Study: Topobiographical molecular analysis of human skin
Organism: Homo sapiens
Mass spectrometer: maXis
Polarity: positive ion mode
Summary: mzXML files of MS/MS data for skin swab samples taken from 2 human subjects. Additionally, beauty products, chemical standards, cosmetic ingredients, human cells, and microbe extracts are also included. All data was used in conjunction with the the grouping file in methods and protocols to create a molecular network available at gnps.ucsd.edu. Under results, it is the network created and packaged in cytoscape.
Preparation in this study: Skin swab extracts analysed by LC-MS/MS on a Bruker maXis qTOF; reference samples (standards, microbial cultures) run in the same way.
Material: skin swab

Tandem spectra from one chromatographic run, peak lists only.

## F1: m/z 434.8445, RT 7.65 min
427.3119 : 34, 426.8087 : 69, 426.3098 : 100, 424.8292 : 16, 424.3320 : 17, 423.8302 : 46, 394.2839 : 17, 389.3332 : 19, 349.2766 : 16, 348.2778 : 17, 347.2812 : 22, 330.2356 : 17, 301.2271 : 18, 289.1389 : 26, 284.2677 : 17, 272.7014 : 30, 250.2005 : 19, 241.1923 : 16, 236.1215 : 18, 234.1734 : 24, 231.1940 : 28, 214.1541 : 36, 185.1318 : 30, 174.1103 : 18, 174.0867 : 17, 173.1539 : 67, 117.0877 : 21, 115.1120 : 24

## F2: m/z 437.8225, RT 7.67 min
435.8209 : 60, 435.2975 : 67, 434.7928 : 100, 427.3099 : 47, 426.8107 : 59, 426.3095 : 83, 419.2471 : 47, 415.2333 : 43, 390.3065 : 38, 389.2995 : 41, 381.3054 : 40, 380.7892 : 41, 347.0321 : 38, 339.2759 : 38, 330.2259 : 47, 301.2166 : 53, 272.6958 : 36, 272.2036 : 76, 244.1624 : 50, 243.1729 : 47, 237.1398 : 40, 214.1534 : 45, 187.1014 : 38, 185.1347 : 38, 174.1522 : 38, 173.1552 : 45, 133.9102 : 43, 89.0585 : 38

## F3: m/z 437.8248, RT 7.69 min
435.7868 : 51, 435.3169 : 44, 434.8192 : 33, 427.8051 : 40, 427.3117 : 58, 426.8130 : 100, 426.3091 : 72, 420.3619 : 39, 419.3405 : 30, 419.2505 : 32, 371.2285 : 33, 340.2822 : 32, 339.2855 : 54, 334.6956 : 37, 301.7188 : 35, 272.6974 : 39, 243.1819 : 47, 231.1901 : 61, 214.1566 : 33, 185.1296 : 33, 173.1492 : 100, 116.1166 : 44, 115.1088 : 39

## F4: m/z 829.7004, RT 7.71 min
481.3836 : 5, 406.3214 : 5, 405.3207 : 9, 365.2843 : 6, 363.2694 : 4, 348.2837 : 8, 347.2791 : 10, 327.8097 : 4, 291.2157 : 13, 290.2348 : 6, 289.2361 : 18, 272.2593 : 4, 251.1886 : 6, 249.2051 : 7, 233.1724 : 21, 232.1996 : 15, 231.1951 : 70, 189.1438 : 5, 175.1323 : 17, 174.1547 : 14, 173.1536 : 100, 173.1184 : 5, 159.1377 : 5, 117.0904 : 18, 116.1136 : 8, 115.1116 : 22, 115.0767 : 5, 101.0970 : 7

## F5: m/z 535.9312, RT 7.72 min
533.3514 : 22, 529.8542 : 41, 529.3618 : 53, 528.3891 : 41, 527.8936 : 51, 527.3791 : 47, 526.8871 : 100, 523.3148 : 17, 481.2613 : 16, 473.1887 : 20, 451.8484 : 18, 445.0783 : 17, 414.7633 : 21, 406.2759 : 18, 375.1959 : 23, 365.1360 : 17, 363.7924 : 20, 361.7286 : 20, 349.9379 : 16, 337.2719 : 18, 332.8285 : 15, 314.3088 : 17, 305.1557 : 16, 281.0286 : 15, 221.1463 : 15, 197.1228 : 19, 177.1088 : 15, 117.0925 : 18

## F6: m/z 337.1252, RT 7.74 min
335.1760 : 87, 250.9755 : 83, 191.1452 : 100, 158.9638 : 87, 145.0997 : 96

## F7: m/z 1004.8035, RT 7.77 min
1002.6984 : 77, 988.9148 : 73, 987.7120 : 54, 959.3354 : 73, 899.7518 : 73, 727.9492 : 77, 681.5931 : 88, 653.7558 : 73, 524.3851 : 77, 520.6857 : 73, 411.2126 : 81, 397.1991 : 85, 389.2993 : 73, 331.2490 : 81, 273.2031 : 85, 271.2044 : 92, 215.1885 : 73, 175.1339 : 69, 157.1237 : 100

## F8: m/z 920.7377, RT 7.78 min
918.6678 : 43, 904.6605 : 39, 790.9911 : 27, 789.9929 : 91, 678.9760 : 47, 677.9769 : 100, 676.9708 : 31, 657.9726 : 38, 648.5656 : 25, 565.9661 : 42, 563.9590 : 28, 545.9565 : 65, 511.3010 : 24, 473.9971 : 23, 473.9539 : 23, 454.9337 : 41, 453.9420 : 44, 451.9543 : 34, 435.9587 : 23, 433.9442 : 40, 342.9153 : 47, 321.9343 : 28, 319.9348 : 26, 296.3231 : 23, 249.9311 : 22, 229.9119 : 23, 218.9701 : 26, 208.7540 : 24

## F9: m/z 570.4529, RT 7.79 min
568.4421 : 89, 565.3826 : 34, 564.8762 : 33, 564.3920 : 28, 562.9201 : 58, 562.4124 : 77, 561.9078 : 100, 561.4202 : 22, 554.3949 : 36, 529.4915 : 20, 525.2909 : 21, 504.8385 : 20, 437.2796 : 26, 423.8011 : 20, 419.2304 : 20, 385.0454 : 22, 337.1225 : 22, 317.7023 : 23, 308.7366 : 22, 299.1703 : 21, 265.1646 : 20, 250.9094 : 19, 221.1288 : 22, 133.0856 : 21, 125.1346 : 23, 124.0826 : 25, 123.9343 : 19, 111.1127 : 21

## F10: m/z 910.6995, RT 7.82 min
908.1191 : 13, 907.6954 : 48, 906.7006 : 100, 905.7097 : 13, 905.6665 : 8, 905.0482 : 12, 890.6597 : 16, 866.9628 : 11, 795.5532 : 9, 737.4792 : 11, 503.3163 : 19, 426.3014 : 12, 365.1362 : 18, 347.2729 : 12, 290.2473 : 11, 283.2662 : 11, 233.1916 : 13, 232.2029 : 13, 173.1504 : 13, 138.1021 : 13, 107.0863 : 12

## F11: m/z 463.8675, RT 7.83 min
461.8631 : 9, 461.3692 : 10, 456.3364 : 20, 455.8298 : 56, 455.3271 : 100, 453.8533 : 21, 453.3531 : 36, 452.8481 : 51, 446.3190 : 10, 429.2786 : 10, 371.2383 : 10, 330.7337 : 11, 327.7607 : 10, 261.2087 : 7, 244.1779 : 11, 243.1764 : 29, 231.1933 : 31, 214.1532 : 32, 211.1997 : 7, 186.1210 : 8, 175.1356 : 10, 174.1557 : 9, 173.1528 : 29, 157.0370 : 8, 117.0900 : 27, 115.1131 : 27

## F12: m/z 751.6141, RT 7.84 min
748.9481 : 52, 744.7481 : 40, 743.5582 : 37, 743.0563 : 100, 742.2111 : 38, 738.5757 : 37, 720.4847 : 40, 687.2722 : 38, 511.3860 : 37, 481.3576 : 37, 465.3536 : 62, 429.2685 : 65, 407.7723 : 37, 371.2554 : 42, 369.2737 : 37, 289.2393 : 42, 232.1926 : 40, 231.1966 : 73, 215.1562 : 46, 175.1375 : 42, 174.1601 : 40, 173.1508 : 65, 117.0899 : 75, 115.1125 : 87, 115.0364 : 37, 101.0930 : 46
